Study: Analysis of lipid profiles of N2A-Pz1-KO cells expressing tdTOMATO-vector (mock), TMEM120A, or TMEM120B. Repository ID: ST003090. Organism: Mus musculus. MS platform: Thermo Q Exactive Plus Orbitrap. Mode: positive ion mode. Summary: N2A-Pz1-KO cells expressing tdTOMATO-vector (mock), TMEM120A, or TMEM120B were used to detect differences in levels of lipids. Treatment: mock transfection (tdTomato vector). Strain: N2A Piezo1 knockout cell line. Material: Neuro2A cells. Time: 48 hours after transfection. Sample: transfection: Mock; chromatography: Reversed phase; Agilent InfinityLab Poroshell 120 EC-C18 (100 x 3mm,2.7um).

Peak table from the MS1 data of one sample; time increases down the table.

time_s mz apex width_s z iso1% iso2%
647 449.362 4.5e5 10 1 29 -
647 402.357 2.6e5 12 - - -
647 331.224 1.2e5 11 - - -
647 477.393 1.3e5 10 1 31 -
648 417.336 2.6e5 11 1 28 -
648 526.446 1.9e5 10 - - -
648 593.441 1.3e5 9 1 31 -
648 504.442 1.5e5 10 1 35 -
648 438.323 1.2e5 11 - - -
648 662.402 7.8e4 11 1 56 -
648 452.374 7.5e4 14 - - -
649 478.446 5.2e5 10 1 26 -
649 439.319 5.0e5 11 1 26 -
649 360.274 2.9e5 23 1 21 -
649 434.364 2.0e5 10 - - -
649 583.512 2.0e5 12 1 22 -
649 498.415 1.2e5 10 1 32 -
649 518.458 7.4e4 12 - - -
649 416.242 7.3e4 99 - - -
650 466.329 2.8e5 12 1 32 -
650 462.395 1.2e5 10 1 27 -
650 464.430 1.1e5 10 1 25 -
650 399.325 9.1e4 13 - - -
650 403.361 7.3e4 11 - - -
650 554.477 9.9e4 11 1 37 -
651 492.462 2.3e5 11 1 33 -
651 457.330 2.0e5 12 1 27 -
651 490.326 2.9e5 12 1 25 -
651 704.483 1.8e5 14 - - -
651 564.401 9.3e4 10 1 36 -
652 422.383 2.8e5 12 1 32 -
652 556.337 2.5e5 12 - - -
652 368.424 1.8e5 13 - - -
652 612.503 9.0e4 11 1 38 -
652 578.318 8.6e4 11 - - -
653 429.297 1.8e5 14 - - -
653 571.428 1.1e5 12 2 83 -
653 326.280 8.9e4 10 - - -
653 705.487 7.2e4 13 - - -
654 448.362 1.9e5 12 - - -
654 518.441 9.0e4 10 1 37 -
654 536.407 1.5e5 12 1 31 -
654 432.387 7.2e4 10 - - -
655 473.431 5.2e5 11 1 32 -
655 441.333 1.6e5 12 - - -
655 549.415 1.2e5 9 2 62 -
656 487.446 4.5e5 12 1 33 -
656 554.339 1.4e5 13 1 33 -
656 736.511 7.2e4 26 - - -
656 424.341 1.0e5 11 - - -
656 340.320 7.4e4 18 - - -
657 453.218 1.3e5 13 - - -
657 386.399 7.6e4 12 - - -
658 568.478 9.5e4 11 1 36 -
658 402.321 3.3e5 11 1 26 -
658 407.276 2.6e5 11 1 20 -
658 506.456 1.5e5 13 1 35 -
658 464.409 1.0e5 13 - - -
658 385.294 9.5e4 11 1 31 -
658 323.294 8.7e4 19 - - -
659 355.284 8.0e4 12 - - -
659 622.407 7.2e4 13 1 46 -
659 378.357 1.2e5 17 - - -
660 367.203 1.2e5 10 - - -
660 504.462 1.2e5 11 1 25 -
660 465.335 9.7e4 13 1 33 -
660 527.402 9.6e4 9 1 30 -
660 367.281 7.4e4 12 - - -
660 417.357 6.7e5 12 1 27 4
660 692.485 6.0e5 11 1 43 8
660 708.516 2.6e5 13 1 46 -
660 462.415 1.9e5 12 1 29 -
660 710.497 1.6e5 11 1 46 -
660 355.299 1.3e5 12 - - -
661 540.323 1.6e5 22 1 41 -
661 328.232 3.0e5 10 - - -
661 455.334 2.0e5 14 - - -
661 505.389 9.3e4 10 - - -
661 374.305 8.0e4 11 1 29 -
662 582.376 2.1e5 13 1 37 -
662 349.211 1.9e5 11 - - -
662 373.211 8.4e4 11 - - -
663 325.211 3.5e5 12 1 24 -
664 326.378 1.3e5 12 1 26 -
664 433.352 1.0e5 15 1 30 -
664 708.480 2.8e5 16 - - -
664 524.452 9.3e4 12 1 37 -
664 329.324 7.2e4 11 - - -
665 303.229 2.0e5 11 1 21 -
665 343.203 1.3e5 9 1 27 -
665 407.214 8.0e4 13 - - -
666 750.527 5.0e5 28 1 42 12
666 328.320 3.3e5 13 - - -
666 300.289 1.6e5 11 - - -
667 608.392 1.6e5 16 - - -
667 305.245 1.6e5 9 1 25 -
667 709.484 1.2e5 16 - - -
667 301.293 7.7e4 11 - - -
668 405.297 2.1e5 13 1 23 -
668 718.501 2.7e5 15 1 49 -
669 400.342 2.5e5 12 1 21 -
669 574.384 2.1e5 11 - - -
669 560.370 1.3e5 13 - - -
670 473.431 5.5e5 12 - - -
670 353.304 2.5e5 12 - - -
670 904.692 1.0e5 12 1 41 -
670 388.341 1.3e5 15 - - -
670 383.315 1.1e5 17 - - -
670 403.342 8.8e4 10 - - -
670 575.387 8.2e4 10 - - -
671 408.308 3.3e5 12 - - -
671 383.293 2.1e5 12 - - -
671 480.425 9.6e4 11 - - -
671 361.331 8.0e4 11 - - -
671 378.338 7.8e4 10 - - -
671 364.286 7.4e4 10 - - -
671 655.584 6.0e5 8 1 42 11
671 355.260 2.7e5 11 1 22 -
671 431.384 2.6e5 13 - - -
671 548.370 8.0e4 12 - - -
672 362.362 6.2e5 11 1 24 -
672 377.337 1.0e5 11 - - -
672 359.331 7.2e4 10 - - -
673 360.328 2.6e5 18 - - -
673 348.347 1.4e5 12 - - -
673 421.289 7.4e4 11 - - -
673 354.308 7.3e4 11 - - -
673 562.350 1.6e5 13 1 33 -
674 726.518 1.5e5 16 1 22 -
674 329.352 3.3e5 13 1 23 -
675 510.355 3.2e5 12 1 32 -
675 622.574 2.1e5 8 1 40 -
675 405.357 9.3e4 14 - - -
675 371.399 7.9e4 14 - - -
675 315.337 7.2e4 13 - - -
676 427.339 2.2e5 10 1 28 -
676 860.666 1.0e5 11 - - -
678 483.346 1.3e5 14 - - -
679 816.639 1.3e5 11 1 44 -
679 351.323 1.7e5 13 1 24 -
680 455.334 1.9e5 11 1 28 -
680 385.414 9.2e4 15 - - -
681 600.399 2.0e5 15 1 42 -
681 650.438 1.4e5 13 - - -
681 423.344 1.1e5 14 1 35 -
681 972.472 9.9e4 7 1 68 -
681 682.464 9.8e4 11 1 40 -
682 388.378 3.3e5 12 1 26 -
682 365.283 3.1e5 19 1 22 -
682 552.425 8.4e4 12 - - -
682 618.412 8.1e4 9 1 41 -
682 383.362 4.2e5 10 1 27 -
682 746.493 3.0e5 9 1 46 -
682 383.351 2.2e5 14 1 26 82
682 450.378 2.0e5 13 - - -
682 885.366 1.5e5 11 1 59 -
682 409.309 1.4e5 12 1 33 -
682 345.327 8.3e4 10 - - -
683 734.496 3.6e5 12 1 38 -
683 772.509 1.3e5 10 1 42 -
683 376.305 1.2e5 15 - - -
683 907.348 1.2e5 9 - - -
683 732.514 3.0e5 9 1 44 -
683 711.535 2.6e5 10 1 28 -
683 372.292 2.2e5 10 - - -
683 902.393 1.9e5 11 1 62 20
683 777.582 7.4e4 13 - - -
684 386.343 6.0e5 8 1 23 -
684 391.298 3.8e5 9 1 28 -
684 375.156 3.2e5 21 - - -
684 401.373 3.1e5 12 1 26 -
684 337.104 2.1e5 21 - - -
684 565.349 1.7e5 9 1 39 -
684 432.368 1.5e5 15 - - -
684 417.336 1.4e5 25 - - -
684 433.351 1.1e5 12 - - -
684 479.315 1.1e5 10 1 34 -
684 423.355 8.9e4 9 - - -
684 437.323 7.8e4 13 - - -
684 324.289 3.4e5 15 1 28 -
684 678.506 3.2e5 8 1 40 -
684 405.344 1.0e5 9 - - -
684 704.446 8.4e4 13 - - -
684 458.398 7.5e4 9 - - -
685 320.292 4.6e5 8 1 21 -
685 560.394 3.6e5 10 1 37 -
685 776.579 1.5e5 15 - - -
685 775.566 1.1e5 8 - - -
685 390.302 9.6e4 7 - - -
685 746.249 7.4e4 24 - - -
685 772.613 1.4e5 12 - - -
685 383.213 1.1e5 13 1 36 -
685 756.477 9.9e4 9 - - -
685 345.218 8.3e4 12 - - -
686 365.135 2.4e5 20 1 24 -
686 367.335 1.2e5 11 - - -
686 694.501 1.1e5 8 1 41 -
686 304.260 1.0e5 16 - - -
686 478.177 8.4e4 12 - - -
686 402.338 6.7e5 8 1 25 -
686 487.375 6.5e5 10 1 29 -
686 461.398 4.6e5 10 1 34 -
686 841.506 4.5e5 11 1 42 14
686 407.293 4.1e5 9 1 23 -
686 482.420 3.6e5 10 1 33 -
686 332.292 3.5e5 10 1 27 -
686 774.563 1.9e5 11 - - -
686 406.297 1.2e5 8 - - -
686 355.335 1.2e5 9 1 27 -
686 863.488 1.2e5 10 - - -
686 443.388 1.1e5 11 - - -
686 397.271 8.6e4 16 - - -
686 390.357 7.5e4 11 - - -
686 419.351 7.2e4 10 - - -
687 383.330 6.2e5 11 1 31 -
687 337.271 4.0e5 12 1 21 -
687 355.284 1.2e5 11 - - -
687 335.255 1.2e5 9 - - -
687 430.369 1.2e5 10 1 38 -
687 696.517 9.3e4 11 1 39 -
687 442.352 7.2e4 13 - - -
687 534.436 1.2e5 17 1 32 -
688 404.373 2.3e5 12 - - -
688 736.548 1.7e5 19 - - -
688 1005.012 1.1e5 10 - - -
688 355.368 1.0e5 12 - - -
688 758.529 7.6e4 14 - - -
688 773.616 7.2e4 8 - - -
688 510.451 2.9e5 11 1 34 -
688 477.393 1.2e5 9 1 36 -
688 372.347 1.1e5 14 - - -
688 392.373 1.1e5 14 - - -
688 553.501 7.5e4 14 - - -
689 604.433 1.6e5 13 - - -
689 488.394 1.1e5 16 - - -
689 566.514 1.0e5 13 1 46 -
689 1153.172 8.3e4 10 - - -
689 728.587 1.9e5 11 1 41 -
689 461.366 1.5e5 13 - - -
689 516.425 1.4e5 16 - - -
690 502.410 3.8e5 14 1 34 -
690 311.305 3.1e5 14 - - -
690 365.313 1.3e5 10 - - -
691 460.363 5.5e5 12 - - -
691 552.498 1.9e5 13 - - -
691 390.321 1.3e5 23 - - -
691 580.334 1.1e5 24 - - -
691 704.521 7.9e4 17 1 47 -
692 367.245 1.8e5 22 1 25 -
692 446.346 8.8e4 13 - - -
692 737.551 7.9e4 17 - - -
692 677.895 1.1e5 15 2 81 -
692 425.304 1.0e5 10 1 34 -
693 379.329 3.4e5 10 1 25 -
693 748.548 1.3e5 15 - - -
693 766.485 1.1e5 12 - - -
693 312.308 7.8e4 10 - - -
693 401.341 6.7e5 16 1 25 -
693 562.386 4.5e5 13 - - -
693 329.244 2.9e5 20 1 23 -
693 538.422 2.8e5 12 1 31 -
693 423.323 1.3e5 10 1 32 -
694 489.513 9.3e4 11 - - -
694 584.368 8.9e4 13 1 39 -
694 444.452 8.5e4 14 - - -
694 415.356 1.2e5 18 1 32 -
695 367.320 9.0e4 14 - - -
695 684.561 1.9e5 11 1 38 -
695 342.336 1.8e5 14 1 23 -
695 778.558 1.5e5 23 1 56 -
695 464.409 1.4e5 13 1 30 -
695 381.347 1.4e5 11 1 27 -
695 950.634 1.0e5 9 1 64 -
695 492.440 8.2e4 18 - - -
696 351.286 5.2e5 11 - - -
696 402.357 4.8e5 21 - - -
696 407.312 3.5e5 15 1 25 -
696 385.331 2.5e5 13 1 30 -
696 335.303 2.4e5 10 - - -
696 374.305 1.8e5 11 1 31 -
696 563.389 1.7e5 13 - - -
696 469.364 8.9e4 9 - - -
696 414.357 8.3e4 13 - - -
696 353.302 2.8e5 10 1 21 82
696 746.532 1.2e5 15 1 55 -
696 335.277 7.6e4 10 - - -
697 371.363 6.8e5 12 1 23 -
697 311.294 6.5e5 11 1 23 -
697 331.320 2.4e5 12 1 23 -
697 378.336 7.8e4 11 - - -
697 397.341 7.2e4 12 - - -
697 798.277 2.5e5 20 - - -
697 348.347 1.9e5 12 1 28 -
697 393.344 1.6e5 12 1 21 -
697 403.361 1.2e5 12 - - -
697 383.276 1.2e5 24 - - -
697 466.425 8.4e4 9 - - -
698 334.274 3.5e5 10 - - -
698 356.279 2.5e5 11 1 21 -
698 534.487 9.3e4 12 1 42 -
698 317.247 8.2e4 9 - - -
698 458.467 1.6e5 12 1 32 -
698 821.353 1.2e5 13 1 36 -
698 352.290 1.2e5 10 - - -
698 472.483 8.1e4 15 - - -
698 358.379 7.5e4 11 - - -
698 420.368 7.4e4 16 - - -
699 462.395 3.1e5 8 1 26 -
699 409.229 1.3e5 15 1 27 -
699 799.281 8.8e4 22 - - -
699 467.351 6.3e5 10 1 31 -
699 476.394 8.2e4 11 - - -
700 336.325 3.6e5 13 - - -
700 490.426 1.5e5 8 1 27 -
700 363.286 1.4e5 15 - - -
700 494.360 1.0e5 13 - - -
700 511.358 9.0e4 10 - - -
700 506.477 3.6e5 10 1 35 -
700 378.321 1.4e5 25 - - -
700 520.493 1.4e5 11 1 39 -
700 485.361 1.2e5 11 - - -
700 346.295 1.0e5 11 - - -
701 466.354 1.5e5 11 - - -
701 310.273 2.3e5 12 1 22 -
701 640.535 1.9e5 11 - - -
701 300.289 1.7e5 13 - - -
701 450.414 1.5e5 12 1 29 -
701 457.328 1.2e5 12 - - -
701 358.307 1.1e5 10 - - -
701 492.461 9.5e4 9 - - -
702 414.430 1.5e5 12 1 34 -
702 532.473 8.2e4 10 - - -
702 752.542 4.8e5 15 1 47 13
702 863.401 7.9e4 10 - - -
703 720.516 3.4e5 11 1 46 -
703 632.389 1.7e5 13 1 35 -
703 355.260 4.0e5 11 1 28 -
703 328.320 1.4e5 10 - - -
703 774.524 1.3e5 15 1 49 -
703 429.404 1.2e5 11 1 29 -
703 641.538 7.4e4 12 - - -
705 358.331 2.4e5 12 - - -
705 337.329 7.8e4 13 - - -
705 352.320 7.5e4 11 - - -
706 422.326 1.6e5 11 - - -
706 450.357 1.4e5 10 - - -
706 596.509 2.2e5 11 1 38 -
706 383.315 2.2e5 11 1 35 -
706 327.336 9.6e4 11 - - -
706 429.240 7.4e4 12 - - -
707 418.352 2.6e5 12 - - -
707 383.363 2.3e5 11 - - -
707 549.455 9.2e4 11 - - -
707 553.407 1.1e5 13 - - -
708 758.493 6.8e5 12 1 43 10
708 423.307 2.0e5 13 - - -
708 441.334 1.1e5 7 - - -
708 374.362 1.0e5 19 - - -
709 435.307 3.2e5 10 - - -
709 445.407 1.7e5 12 - - -
709 390.348 1.1e5 10 - - -
709 783.573 9.6e4 7 - - -
709 395.303 7.5e4 10 - - -
710 548.451 2.3e5 13 - - -
710 430.388 1.7e5 13 1 24 -
710 467.371 1.0e5 12 - - -
710 444.404 6.0e5 10 - - -
710 430.352 4.5e5 11 1 24 -
710 612.413 7.6e4 13 - - -
711 436.311 8.1e4 10 - - -
711 763.605 8.0e4 8 - - -
711 399.430 2.2e5 16 1 31 -
711 618.412 1.1e5 10 1 40 -
711 344.371 8.6e4 10 - - -
712 323.258 2.9e5 10 1 23 -
712 388.378 2.3e5 12 - - -
712 358.342 1.2e5 10 1 26 -
713 343.368 3.9e5 10 - - -
713 300.317 8.4e4 10 - - -
713 686.900 7.7e4 11 - - -
713 552.483 2.2e5 11 1 32 -
713 329.352 7.8e4 11 - - -
714 385.415 1.3e5 11 - - -
714 443.476 1.0e5 10 - - -
714 754.364 7.3e4 5 2 70 -
714 700.884 5.7e5 8 2 71 -
714 711.875 3.3e5 8 2 69 -
714 669.898 2.3e5 11 2 71 -
715 384.347 8.2e4 16 - - -
715 442.472 3.3e5 11 - - -
715 574.467 1.7e5 13 - - -
715 579.422 8.3e4 10 - - -
716 580.433 6.7e5 12 1 34 -
716 428.457 4.1e5 11 1 31 -
716 602.415 1.2e5 11 1 32 -
716 365.339 9.6e4 13 - - -
716 802.595 8.1e4 27 - - -
716 784.509 3.4e5 11 - - -
717 324.326 7.9e4 13 - - -
717 327.289 9.8e4 13 - - -
